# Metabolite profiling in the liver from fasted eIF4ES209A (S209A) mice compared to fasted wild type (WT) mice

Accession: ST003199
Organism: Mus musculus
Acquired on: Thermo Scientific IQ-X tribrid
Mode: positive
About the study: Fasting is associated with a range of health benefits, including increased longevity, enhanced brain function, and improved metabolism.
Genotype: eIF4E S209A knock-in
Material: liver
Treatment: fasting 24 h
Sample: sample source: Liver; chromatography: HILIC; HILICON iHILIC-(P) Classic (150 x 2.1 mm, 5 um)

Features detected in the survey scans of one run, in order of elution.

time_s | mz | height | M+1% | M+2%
98 | 680.449 | 1.5e5 | - | -
98 | 824.576 | 1.4e5 | - | -
98 | 596.392 | 1.2e5 | - | -
98 | 345.228 | 1.1e5 | - | -
98 | 706.538 | 1.1e5 | - | -
98 | 838.559 | 1.0e5 | - | -
98 | 796.548 | 9.7e4 | - | -
98 | 597.304 | 8.6e4 | - | -
98 | 852.609 | 8.3e4 | - | -
98 | 816.575 | 8.1e4 | - | -
98 | 537.678 | 7.3e4 | - | -
98 | 287.143 | 6.1e4 | - | -
98 | 704.521 | 5.9e4 | - | -
98 | 746.531 | 5.6e4 | - | -
98 | 74.048 | 3.7e4 | - | -
100 | 652.418 | 5.4e5 | 35 | -
100 | 341.306 | 2.7e5 | - | -
100 | 624.387 | 2.6e5 | 31 | -
100 | 581.309 | 2.2e5 | 29 | -
100 | 648.424 | 2.2e5 | 34 | -
100 | 678.470 | 1.9e5 | - | -
100 | 478.263 | 1.6e5 | - | -
100 | 279.093 | 1.6e5 | - | -
100 | 662.410 | 1.5e5 | - | -
100 | 674.439 | 1.5e5 | - | -
100 | 680.412 | 1.5e5 | - | -
100 | 788.545 | 1.2e5 | - | -
100 | 579.293 | 1.1e5 | - | -
100 | 850.594 | 1.1e5 | - | -
100 | 599.319 | 1.0e5 | - | -
100 | 676.455 | 1.0e5 | - | -
100 | 724.403 | 1.0e5 | - | -
100 | 429.249 | 9.6e4 | - | -
100 | 814.559 | 8.2e4 | - | -
100 | 678.434 | 7.6e4 | - | -
100 | 708.408 | 7.0e4 | - | -
100 | 870.551 | 7.0e4 | - | -
101 | 506.242 | 5.4e5 | 28 | -
101 | 636.424 | 4.8e5 | 38 | -
101 | 265.155 | 3.3e5 | - | -
101 | 664.419 | 3.2e5 | 41 | -
101 | 563.266 | 2.9e5 | 39 | -
101 | 610.372 | 2.6e5 | - | -
101 | 573.304 | 2.4e5 | - | -
101 | 313.274 | 2.1e5 | - | -
101 | 392.186 | 1.9e5 | - | -
101 | 718.383 | 1.8e5 | - | -
101 | 664.455 | 1.4e5 | - | -
101 | 366.203 | 1.3e5 | - | -
101 | 512.338 | 1.1e5 | - | -
101 | 620.392 | 9.9e4 | - | -
101 | 214.091 | 9.4e4 | - | -
101 | 729.591 | 9.4e4 | - | -
101 | 708.445 | 9.0e4 | - | -
101 | 400.245 | 8.2e4 | - | -
101 | 114.066 | 7.7e4 | - | -
101 | 621.394 | 7.4e4 | - | -
101 | 274.111 | 6.5e4 | - | -
101 | 365.208 | 6.3e4 | - | -
101 | 420.228 | 5.7e4 | - | -
102 | 231.170 | 5.6e5 | - | -
102 | 689.560 | 5.2e5 | 39 | -
102 | 594.377 | 4.2e5 | 30 | -
102 | 595.350 | 4.2e5 | - | -
102 | 480.405 | 3.9e5 | - | -
102 | 86.096 | 3.0e5 | - | -
102 | 596.355 | 2.8e5 | 31 | -
102 | 675.544 | 2.6e5 | - | -
102 | 217.155 | 2.6e5 | - | -
102 | 666.386 | 2.3e5 | 47 | -
102 | 564.360 | 2.3e5 | - | -
102 | 248.170 | 2.0e5 | - | -
102 | 385.275 | 1.7e5 | - | -
102 | 232.137 | 1.5e5 | - | -
102 | 666.470 | 1.4e5 | - | -
102 | 606.377 | 1.1e5 | - | -
102 | 583.256 | 1.1e5 | - | -
102 | 731.605 | 1.0e5 | - | -
102 | 692.449 | 9.1e4 | - | -
102 | 101.071 | 8.9e4 | - | -
102 | 282.170 | 8.8e4 | - | -
102 | 458.364 | 8.8e4 | - | -
102 | 662.440 | 8.3e4 | - | -
102 | 78.174 | 8.2e4 | - | -
102 | 466.330 | 7.0e4 | - | -
102 | 636.390 | 6.3e4 | - | -
102 | 78.176 | 5.9e4 | - | -
102 | 125.071 | 5.9e4 | - | -
102 | 652.382 | 5.4e4 | - | -
102 | 694.427 | 5.3e4 | - | -
102 | 228.232 | 4.4e4 | - | -
104 | 648.396 | 6.0e5 | 35 | 19
104 | 456.405 | 5.5e5 | 35 | -
104 | 476.307 | 4.5e5 | - | -
104 | 608.391 | 4.0e5 | 38 | -
104 | 305.186 | 3.2e5 | - | -
104 | 325.166 | 3.2e5 | - | -
104 | 442.390 | 2.7e5 | - | -
104 | 216.196 | 2.3e5 | - | -
104 | 466.390 | 2.3e5 | - | -
104 | 243.123 | 2.0e5 | - | -
104 | 464.374 | 1.9e5 | - | -
104 | 608.465 | 1.3e5 | - | -
104 | 258.170 | 1.3e5 | - | -
104 | 538.351 | 1.3e5 | - | -
104 | 704.368 | 1.2e5 | - | -
104 | 311.270 | 1.2e5 | - | -
104 | 464.314 | 1.1e5 | - | -
104 | 682.429 | 8.9e4 | - | -
104 | 339.290 | 8.8e4 | - | -
104 | 696.409 | 7.7e4 | - | -
104 | 724.440 | 7.4e4 | - | -
104 | 506.327 | 6.4e4 | - | -
104 | 494.254 | 5.8e4 | - | -
105 | 474.358 | 5.4e5 | 26 | -
105 | 227.128 | 4.7e5 | - | -
105 | 132.102 | 3.8e5 | - | -
105 | 593.334 | 3.7e5 | 32 | -
105 | 997.616 | 3.7e5 | 41 | -
105 | 440.374 | 3.6e5 | 33 | -
105 | 610.408 | 3.1e5 | 38 | -
105 | 580.434 | 3.1e5 | - | -
105 | 464.387 | 1.9e5 | - | -
105 | 492.227 | 1.8e5 | - | -
105 | 212.165 | 1.8e5 | - | -
105 | 538.282 | 1.6e5 | - | -
105 | 472.343 | 1.6e5 | - | -
105 | 438.358 | 1.6e5 | - | -
105 | 578.419 | 1.5e5 | - | -
105 | 624.423 | 1.5e5 | - | -
105 | 397.223 | 1.4e5 | - | -
105 | 72.081 | 9.4e4 | - | -
105 | 353.220 | 7.0e4 | - | -
105 | 114.091 | 6.4e4 | - | -
105 | 554.256 | 6.1e4 | - | -
107 | 388.255 | 5.9e5 | 18 | -
107 | 203.139 | 5.3e5 | - | -
107 | 572.371 | 4.7e5 | 32 | -
107 | 995.600 | 4.6e5 | 47 | -
107 | 245.139 | 3.0e5 | - | -
107 | 444.384 | 2.9e5 | - | -
107 | 468.309 | 2.8e5 | 24 | -
107 | 438.298 | 2.1e5 | - | -
107 | 222.058 | 1.5e5 | - | -
107 | 371.229 | 1.3e5 | - | -
107 | 993.584 | 1.3e5 | - | -
107 | 344.243 | 9.5e4 | - | -
107 | 106.589 | 7.6e4 | - | -
107 | 187.126 | 7.2e4 | - | -
108 | 356.280 | 5.1e5 | - | -
108 | 436.283 | 2.9e5 | - | -
108 | 634.380 | 2.2e5 | - | -
108 | 476.277 | 2.1e5 | - | -
108 | 142.084 | 1.3e5 | - | -
108 | 554.229 | 1.3e5 | - | -
108 | 142.087 | 1.2e5 | - | -
108 | 370.247 | 5.9e4 | - | -
108 | 112.087 | 5.1e4 | - | -
110 | 344.228 | 5.2e5 | - | -
110 | 452.278 | 5.1e5 | 32 | -
110 | 131.091 | 4.8e5 | - | -
110 | 300.290 | 4.6e5 | 18 | -
110 | 480.345 | 4.4e5 | - | -
110 | 216.123 | 4.0e5 | - | -
110 | 536.372 | 3.4e5 | - | -
110 | 430.368 | 3.4e5 | - | -
110 | 580.273 | 2.6e5 | - | -
110 | 506.360 | 2.6e5 | - | -
110 | 412.343 | 2.5e5 | - | -
110 | 233.150 | 1.8e5 | - | -
110 | 282.279 | 1.7e5 | - | -
110 | 436.356 | 1.6e5 | - | -
110 | 566.325 | 1.2e5 | - | -
110 | 136.087 | 1.2e5 | - | -
110 | 526.331 | 1.0e5 | - | -
111 | 510.392 | 4.1e5 | - | -
111 | 131.095 | 4.0e5 | - | -
111 | 300.202 | 3.9e5 | - | -
111 | 973.626 | 3.8e5 | - | -
111 | 283.175 | 2.7e5 | - | -
111 | 189.123 | 2.0e5 | - | -
111 | 502.329 | 1.5e5 | - | -
111 | 131.342 | 1.3e5 | - | -
113 | 130.591 | 1.5e5 | - | -
114 | 196.097 | 6.1e5 | - | -
114 | 949.625 | 5.6e5 | 58 | -
114 | 508.377 | 4.3e5 | - | -
114 | 130.084 | 3.9e5 | - | -
114 | 112.852 | 3.4e5 | - | -
114 | 386.327 | 3.0e5 | - | -
114 | 130.335 | 1.2e5 | - | -
114 | 130.337 | 1.1e5 | - | -
115 | 110.296 | 5.9e5 | - | -
115 | 124.335 | 5.2e5 | - | -
115 | 104.107 | 3.7e5 | - | -
115 | 212.059 | 3.0e5 | - | -
115 | 470.385 | 2.4e5 | - | -
115 | 112.854 | 2.0e5 | - | -
115 | 247.916 | 2.0e5 | - | -
115 | 110.408 | 1.9e5 | - | -
